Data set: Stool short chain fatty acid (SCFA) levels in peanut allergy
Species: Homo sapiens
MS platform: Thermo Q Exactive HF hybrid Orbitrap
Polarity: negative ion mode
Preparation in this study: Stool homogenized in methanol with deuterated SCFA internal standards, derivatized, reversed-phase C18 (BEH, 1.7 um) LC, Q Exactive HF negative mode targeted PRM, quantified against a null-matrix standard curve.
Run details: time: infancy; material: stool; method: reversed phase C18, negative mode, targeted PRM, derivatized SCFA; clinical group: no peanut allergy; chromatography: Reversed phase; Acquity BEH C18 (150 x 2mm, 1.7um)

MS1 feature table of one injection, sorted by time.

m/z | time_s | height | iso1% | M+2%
198.0516 | 534 | 4.1e4 | - | -
254.0898 | 534 | 4.1e4 | - | -
172.0720 | 534 | 4.1e4 | - | -
198.0415 | 534 | 4.0e4 | - | -
185.0577 | 534 | 4.0e4 | - | -
311.1013 | 534 | 4.0e4 | - | -
264.0741 | 534 | 3.6e4 | - | -
261.0742 | 534 | 3.5e4 | - | -
369.1432 | 534 | 3.3e4 | - | -
175.0507 | 534 | 3.3e4 | - | -
165.0298 | 534 | 3.3e4 | - | -
366.1435 | 534 | 3.3e4 | - | -
150.0299 | 534 | 3.2e4 | - | -
318.1213 | 534 | 3.1e4 | - | -
333.1320 | 534 | 3.1e4 | - | -
343.1275 | 534 | 3.1e4 | - | -
209.0829 | 534 | 3.0e4 | - | -
227.0573 | 534 | 3.0e4 | - | -
281.0795 | 534 | 3.0e4 | - | -
378.1436 | 534 | 2.9e4 | - | -
350.1485 | 534 | 2.9e4 | - | -
347.1377 | 534 | 2.8e4 | - | -
281.1266 | 534 | 2.8e4 | - | -
487.2377 | 534 | 3.4e4 | - | -
346.1271 | 534 | 2.9e4 | - | -
186.0435 | 534 | 2.6e4 | - | -
174.0247 | 534 | 2.5e4 | - | -
281.9502 | 535 | 3.9e4 | - | -
180.8990 | 535 | 2.9e4 | - | -
227.8942 | 535 | 2.6e4 | - | -
213.0628 | 535 | 2.8e4 | - | -
238.9316 | 536 | 2.8e4 | - | -
189.9310 | 536 | 2.6e4 | - | -
197.9019 | 536 | 3.3e4 | - | -
173.9255 | 536 | 3.0e4 | - | -
221.8003 | 536 | 2.7e4 | - | -
207.8364 | 537 | 3.4e4 | - | -
177.0663 | 537 | 3.3e4 | - | -
308.9981 | 537 | 2.3e4 | - | -
367.1276 | 537 | 2.5e4 | - | -
352.1279 | 537 | 2.5e4 | - | -
275.9187 | 538 | 3.0e4 | - | -
212.8344 | 538 | 2.8e4 | - | -
239.1149 | 538 | 2.1e4 | - | -
205.9364 | 538 | 4.3e4 | - | -
292.1320 | 538 | 2.2e4 | - | -
346.1273 | 539 | 4.3e4 | - | -
269.0895 | 539 | 4.3e4 | - | -
166.0250 | 539 | 4.2e4 | - | -
251.0687 | 539 | 4.0e4 | - | -
290.1162 | 539 | 4.0e4 | - | -
165.0297 | 539 | 3.9e4 | - | -
231.0633 | 539 | 3.8e4 | - | -
233.1155 | 539 | 3.8e4 | - | -
333.1320 | 539 | 3.8e4 | - | -
216.0776 | 539 | 3.7e4 | - | -
304.1165 | 539 | 3.6e4 | - | -
357.1432 | 539 | 3.5e4 | - | -
186.0436 | 539 | 3.0e4 | - | -
178.9771 | 540 | 3.3e4 | - | -
180.8990 | 540 | 2.7e4 | - | -
299.9193 | 540 | 2.6e4 | - | -
180.9574 | 540 | 2.0e4 | - | -
348.1329 | 540 | 4.2e4 | - | -
156.0308 | 540 | 4.1e4 | - | -
322.1424 | 540 | 4.0e4 | - | -
381.1434 | 540 | 3.9e4 | - | -
233.0871 | 540 | 3.8e4 | - | -
259.1314 | 540 | 3.6e4 | - | -
305.1370 | 540 | 3.6e4 | - | -
343.1274 | 540 | 3.6e4 | - | -
153.0490 | 540 | 3.6e4 | - | -
163.0253 | 540 | 3.4e4 | - | -
329.1370 | 540 | 3.4e4 | - | -
301.1169 | 540 | 3.3e4 | - | -
199.0819 | 540 | 3.3e4 | - | -
261.0741 | 540 | 3.3e4 | - | -
199.0835 | 540 | 3.2e4 | - | -
347.1376 | 540 | 3.1e4 | - | -
198.0668 | 540 | 3.0e4 | - | -
229.1093 | 540 | 3.0e4 | - | -
254.0685 | 541 | 3.8e4 | - | -
218.0569 | 541 | 2.8e4 | - | -
316.9480 | 542 | 2.5e4 | - | -
213.0628 | 542 | 2.4e4 | - | -
232.9146 | 543 | 3.4e4 | - | -
228.9903 | 543 | 2.7e4 | - | -
266.1050 | 544 | 4.2e4 | - | -
233.9845 | 544 | 3.9e4 | - | -
212.9827 | 544 | 3.6e4 | - | -
202.0812 | 544 | 3.3e4 | - | -
210.0517 | 544 | 3.3e4 | - | -
310.1165 | 544 | 3.3e4 | - | -
264.0741 | 544 | 3.3e4 | - | -
175.0506 | 544 | 3.1e4 | - | -
322.1166 | 544 | 2.9e4 | - | -
367.1276 | 544 | 2.9e4 | - | -
228.0524 | 544 | 4.5e4 | - | -
185.0671 | 544 | 3.6e4 | - | -
180.0520 | 544 | 3.4e4 | - | -
269.0896 | 544 | 3.4e4 | - | -
170.0352 | 544 | 3.4e4 | - | -
188.0674 | 544 | 3.3e4 | - | -
378.1437 | 544 | 3.3e4 | - | -
263.0788 | 544 | 3.3e4 | - | -
344.1477 | 544 | 3.3e4 | - | -
154.0249 | 544 | 3.2e4 | - | -
172.0720 | 544 | 3.2e4 | - | -
279.1213 | 544 | 2.8e4 | - | -
189.9309 | 545 | 3.0e4 | - | -
302.1373 | 545 | 3.6e4 | - | -
200.0825 | 545 | 3.3e4 | - | -
295.1314 | 546 | 4.0e4 | - | -
282.0998 | 546 | 3.9e4 | - | -
166.0250 | 546 | 3.5e4 | - | -
255.1102 | 546 | 3.4e4 | - | -
277.0947 | 546 | 3.4e4 | - | -
191.0192 | 546 | 3.2e4 | - | -
321.1317 | 546 | 3.2e4 | - | -
199.0388 | 546 | 3.1e4 | - | -
199.0821 | 546 | 3.1e4 | - | -
160.0871 | 546 | 3.0e4 | - | -
163.0254 | 546 | 3.0e4 | - | -
329.1370 | 546 | 3.0e4 | - | -
244.1031 | 546 | 2.8e4 | - | -
306.1213 | 546 | 4.5e4 | - | -
266.0796 | 546 | 3.9e4 | - | -
156.0770 | 546 | 3.7e4 | - | -
209.0577 | 546 | 3.6e4 | - | -
333.1319 | 546 | 3.4e4 | - | -
198.0669 | 546 | 3.4e4 | - | -
229.0923 | 546 | 3.2e4 | - | -
180.0884 | 546 | 3.1e4 | - | -
156.0308 | 546 | 3.1e4 | - | -
290.1010 | 546 | 3.0e4 | - | -
185.0654 | 546 | 2.9e4 | - | -
201.0971 | 546 | 2.6e4 | - | -
380.1593 | 546 | 2.6e4 | - | -
281.1268 | 546 | 3.1e4 | - | -
178.9483 | 546 | 3.0e4 | - | -
337.1534 | 546 | 2.6e4 | - | -
343.1275 | 546 | 3.0e4 | - | -
450.0772 | 547 | 4.0e4 | - | -
174.0246 | 547 | 3.5e4 | - | -
212.8344 | 547 | 2.5e4 | - | -
237.1106 | 547 | 2.4e4 | - | -
232.9146 | 547 | 3.3e4 | - | -
173.9255 | 547 | 3.0e4 | - | -
214.8326 | 547 | 2.5e4 | - | -
152.9245 | 548 | 1.9e4 | - | -
209.0829 | 548 | 4.0e4 | - | -
324.1328 | 548 | 3.2e4 | - | -
263.0789 | 548 | 2.9e4 | - | -
195.9766 | 549 | 4.3e4 | - | -
260.9164 | 549 | 3.0e4 | - | -
180.8990 | 549 | 2.4e4 | - | -
305.1370 | 549 | 3.9e4 | - | -
317.1006 | 549 | 3.9e4 | - | -
251.0687 | 549 | 3.7e4 | - | -
304.1166 | 549 | 3.3e4 | - | -
311.1014 | 549 | 3.2e4 | - | -
321.1318 | 549 | 3.2e4 | - | -
333.1318 | 549 | 3.0e4 | - | -
213.0628 | 549 | 2.7e4 | - | -
275.9187 | 549 | 2.7e4 | - | -
197.9019 | 550 | 2.9e4 | - | -
347.1378 | 550 | 3.1e4 | - | -
205.0920 | 550 | 3.0e4 | - | -
349.1170 | 550 | 2.9e4 | - | -
163.0257 | 551 | 4.0e4 | - | -
352.1279 | 551 | 3.0e4 | - | -
279.1213 | 551 | 2.6e4 | - | -
241.0497 | 551 | 2.7e4 | - | -
232.9146 | 551 | 3.1e4 | - | -
228.9903 | 552 | 3.1e4 | - | -
205.9358 | 552 | 3.8e4 | - | -
167.0930 | 552 | 2.4e4 | - | -
174.0301 | 552 | 4.5e4 | - | -
161.0712 | 553 | 2.6e4 | - | -
180.9575 | 553 | 2.4e4 | - | -
324.1328 | 553 | 2.3e4 | - | -
212.9827 | 553 | 3.5e4 | - | -
273.0744 | 554 | 4.2e4 | - | -
332.1117 | 554 | 4.1e4 | - | -
153.0490 | 554 | 4.1e4 | - | -
161.0654 | 554 | 4.0e4 | - | -
311.1013 | 554 | 3.8e4 | - | -
150.0300 | 554 | 3.6e4 | - | -
189.0606 | 554 | 3.3e4 | - | -
326.1010 | 554 | 3.3e4 | - | -
325.1059 | 554 | 3.2e4 | - | -
198.0669 | 554 | 3.2e4 | - | -
225.0549 | 555 | 2.4e4 | - | -
298.1423 | 556 | 4.2e4 | - | -
344.1479 | 556 | 3.6e4 | - | -
281.1270 | 556 | 4.5e4 | - | -
381.1435 | 556 | 4.3e4 | - | -
254.0686 | 556 | 4.3e4 | - | -
200.0825 | 556 | 4.1e4 | - | -
322.1168 | 556 | 4.1e4 | - | -
251.0901 | 556 | 4.0e4 | - | -
175.0507 | 556 | 4.0e4 | - | -
252.0740 | 556 | 4.0e4 | - | -
348.1329 | 556 | 4.0e4 | - | -
150.0300 | 556 | 3.9e4 | - | -
210.0517 | 556 | 3.8e4 | - | -
363.1330 | 556 | 3.7e4 | - | -
229.0923 | 556 | 3.2e4 | - | -
158.0563 | 556 | 4.5e4 | - | -
346.1271 | 556 | 4.4e4 | - | -
281.0795 | 556 | 4.3e4 | - | -
265.1209 | 556 | 4.3e4 | - | -
182.0929 | 556 | 4.0e4 | - | -
300.1104 | 556 | 4.0e4 | - | -
277.0947 | 556 | 4.0e4 | - | -
367.1277 | 556 | 4.0e4 | - | -
166.0250 | 556 | 3.9e4 | - | -
229.1205 | 556 | 3.9e4 | - | -
378.1437 | 556 | 3.8e4 | - | -
329.1370 | 556 | 3.8e4 | - | -
337.1535 | 556 | 3.6e4 | - | -
168.0559 | 556 | 3.5e4 | - | -
180.0884 | 556 | 3.5e4 | - | -
307.1163 | 557 | 4.5e4 | - | -
255.1101 | 557 | 4.5e4 | - | -
205.0919 | 557 | 4.1e4 | - | -
180.0520 | 557 | 3.9e4 | - | -
358.1274 | 557 | 3.8e4 | - | -
268.1206 | 557 | 3.6e4 | - | -
172.0721 | 557 | 3.4e4 | - | -
202.0816 | 557 | 3.3e4 | - | -
366.1435 | 558 | 4.2e4 | - | -
279.1213 | 558 | 4.2e4 | - | -
349.1533 | 558 | 3.9e4 | - | -
247.0010 | 558 | 4.0e4 | - | -
285.9088 | 558 | 3.9e4 | - | -
232.9146 | 558 | 2.9e4 | - | -
195.9766 | 558 | 3.3e4 | - | -
218.0568 | 559 | 2.6e4 | - | -
186.0436 | 559 | 3.0e4 | - | -
348.1329 | 561 | 3.4e4 | - | -
282.0998 | 561 | 4.4e4 | - | -
369.1432 | 561 | 4.0e4 | - | -
329.1371 | 561 | 3.8e4 | - | -
268.1206 | 561 | 3.7e4 | - | -
170.0352 | 561 | 3.7e4 | - | -
150.0300 | 561 | 3.7e4 | - | -
161.0559 | 561 | 3.6e4 | - | -
321.1319 | 561 | 3.5e4 | - | -
324.1327 | 561 | 3.4e4 | - | -
322.1424 | 562 | 4.5e4 | - | -
156.0770 | 562 | 4.5e4 | - | -
202.0811 | 562 | 4.3e4 | - | -
229.0921 | 562 | 4.3e4 | - | -
165.0297 | 562 | 4.2e4 | - | -
308.0904 | 562 | 3.6e4 | - | -
231.0632 | 562 | 3.5e4 | - | -
191.0192 | 562 | 3.2e4 | - | -
230.0786 | 563 | 3.5e4 | - | -
343.1376 | 563 | 4.1e4 | - | -
176.0225 | 563 | 3.9e4 | - | -
195.9766 | 563 | 3.8e4 | - | -
347.0861 | 563 | 4.2e4 | - | -
277.1869 | 563 | 4.1e4 | - | -
225.1070 | 563 | 3.8e4 | - | -
282.1282 | 564 | 4.0e4 | - | -
350.1485 | 564 | 4.3e4 | - | -
380.1594 | 565 | 4.3e4 | - | -
319.1064 | 565 | 4.2e4 | - | -
356.1481 | 565 | 3.9e4 | - | -
160.0871 | 565 | 3.7e4 | - | -
299.1013 | 565 | 3.6e4 | - | -
242.1162 | 565 | 4.1e4 | - | -
182.0929 | 565 | 4.0e4 | - | -
177.0663 | 565 | 3.5e4 | - | -
188.0227 | 566 | 4.5e4 | - | -
261.0743 | 566 | 4.1e4 | - | -
166.9235 | 566 | 3.9e4 | - | -
227.0573 | 566 | 3.8e4 | - | -
352.1280 | 566 | 4.0e4 | - | -
317.1270 | 566 | 3.6e4 | - | -
241.0499 | 567 | 3.1e4 | - | -
175.9587 | 567 | 4.4e4 | - | -
194.9238 | 567 | 3.9e4 | - | -
225.1072 | 567 | 3.4e4 | - | -
292.1319 | 567 | 4.2e4 | - | -
362.1488 | 567 | 3.9e4 | - | -
279.1214 | 567 | 4.1e4 | - | -
198.0669 | 567 | 3.7e4 | - | -
285.9088 | 568 | 3.7e4 | - | -
323.1014 | 568 | 4.1e4 | - | -
180.0884 | 569 | 3.5e4 | - | -
302.1261 | 569 | 3.3e4 | - | -
263.1152 | 569 | 4.2e4 | - | -
324.1327 | 569 | 3.3e4 | - | -
318.1214 | 569 | 4.3e4 | - | -
153.0490 | 569 | 3.3e4 | - | -
263.0789 | 569 | 4.4e4 | - | -
281.1270 | 569 | 4.3e4 | - | -
160.0872 | 569 | 4.2e4 | - | -
213.0628 | 569 | 3.8e4 | - | -
352.1280 | 569 | 3.5e4 | - | -
189.0606 | 569 | 3.5e4 | - | -
161.0560 | 570 | 3.8e4 | - | -
221.0872 | 570 | 3.3e4 | - | -
166.0250 | 570 | 3.2e4 | - | -
175.9587 | 571 | 3.7e4 | - | -
168.0559 | 571 | 3.2e4 | - | -
198.0669 | 572 | 3.6e4 | - | -
268.1319 | 572 | 3.5e4 | - | -
356.1481 | 572 | 4.5e4 | - | -
185.0661 | 572 | 4.0e4 | - | -
303.1115 | 572 | 4.0e4 | - | -
349.1171 | 572 | 3.9e4 | - | -
300.1105 | 572 | 3.9e4 | - | -
151.0253 | 572 | 3.7e4 | - | -
263.1264 | 572 | 3.6e4 | - | -
354.1436 | 572 | 3.4e4 | - | -
299.1012 | 572 | 3.3e4 | - | -
194.9239 | 573 | 3.9e4 | - | -
163.0983 | 573 | 4.3e4 | - | -
345.1320 | 573 | 4.1e4 | - | -
172.0721 | 573 | 4.1e4 | - | -
188.0674 | 573 | 3.9e4 | - | -
334.1171 | 573 | 3.6e4 | - | -
241.0500 | 573 | 3.4e4 | - | -
381.1434 | 573 | 4.3e4 | - | -
349.1534 | 573 | 3.2e4 | - | -
356.1479 | 574 | 3.7e4 | - | -
281.0795 | 575 | 4.0e4 | - | -
259.1314 | 575 | 3.7e4 | - | -
279.1214 | 575 | 3.5e4 | - | -
366.1435 | 575 | 4.5e4 | - | -
161.0559 | 575 | 4.5e4 | - | -
244.1032 | 575 | 4.2e4 | - | -
281.0898 | 575 | 4.2e4 | - | -
319.1064 | 575 | 3.5e4 | - | -
340.1530 | 576 | 4.5e4 | - | -
221.0871 | 576 | 3.6e4 | - | -
209.0829 | 576 | 4.3e4 | - | -
176.0225 | 576 | 4.3e4 | - | -
322.1168 | 576 | 4.1e4 | - | -
188.0226 | 577 | 4.5e4 | - | -
170.0352 | 577 | 4.1e4 | - | -
199.0388 | 578 | 4.3e4 | - | -
161.0654 | 578 | 4.1e4 | - | -
199.0818 | 578 | 4.1e4 | - | -
305.1370 | 578 | 3.9e4 | - | -
354.1436 | 578 | 3.8e4 | - | -
225.1071 | 578 | 3.4e4 | - | -
186.0435 | 578 | 3.8e4 | - | -
205.9364 | 579 | 4.0e4 | - | -
303.9137 | 579 | 3.3e4 | - | -
340.1277 | 579 | 3.2e4 | - | -
353.1036 | 580 | 4.5e4 | - | -
224.1312 | 580 | 4.5e4 | - | -
263.1152 | 580 | 4.4e4 | - | -
166.0250 | 580 | 4.3e4 | - | -
380.1594 | 580 | 4.1e4 | - | -
321.1318 | 580 | 4.1e4 | - | -
231.0515 | 580 | 3.9e4 | - | -
212.9827 | 581 | 4.1e4 | - | -
332.1116 | 582 | 3.7e4 | - | -
225.0549 | 583 | 3.8e4 | - | -
213.0628 | 584 | 4.5e4 | - | -
367.1276 | 584 | 4.5e4 | - | -
176.0225 | 584 | 4.4e4 | - | -
286.1314 | 584 | 3.8e4 | - | -
244.1032 | 585 | 4.0e4 | - | -
354.1437 | 585 | 4.4e4 | - | -
189.0606 | 585 | 4.3e4 | - | -
281.0795 | 585 | 4.1e4 | - | -
188.0674 | 585 | 4.1e4 | - | -
350.1375 | 585 | 4.0e4 | - | -
229.0923 | 585 | 3.7e4 | - | -
233.9846 | 585 | 3.7e4 | - | -
170.0352 | 586 | 4.3e4 | - | -
332.1117 | 586 | 4.0e4 | - | -
273.0744 | 586 | 3.7e4 | - | -
160.0872 | 586 | 4.3e4 | - | -
209.0829 | 586 | 4.2e4 | - | -
299.1012 | 586 | 4.1e4 | - | -
231.0632 | 586 | 4.0e4 | - | -
310.1167 | 587 | 4.3e4 | - | -
315.1328 | 587 | 3.7e4 | - | -
366.1325 | 587 | 3.5e4 | - | -
321.1317 | 588 | 4.1e4 | - | -
292.1320 | 588 | 4.0e4 | - | -
188.0227 | 588 | 3.8e4 | - | -
233.9846 | 588 | 4.0e4 | - | -
225.8971 | 588 | 3.7e4 | - | -
279.1213 | 588 | 4.5e4 | - | -
172.0720 | 588 | 4.2e4 | - | -
176.0225 | 588 | 3.2e4 | - | -
345.1321 | 589 | 3.7e4 | - | -
255.1103 | 590 | 4.4e4 | - | -
281.0796 | 590 | 4.1e4 | - | -
310.9312 | 590 | 3.4e4 | - | -
166.0250 | 591 | 4.1e4 | - | -
340.1529 | 591 | 3.8e4 | - | -
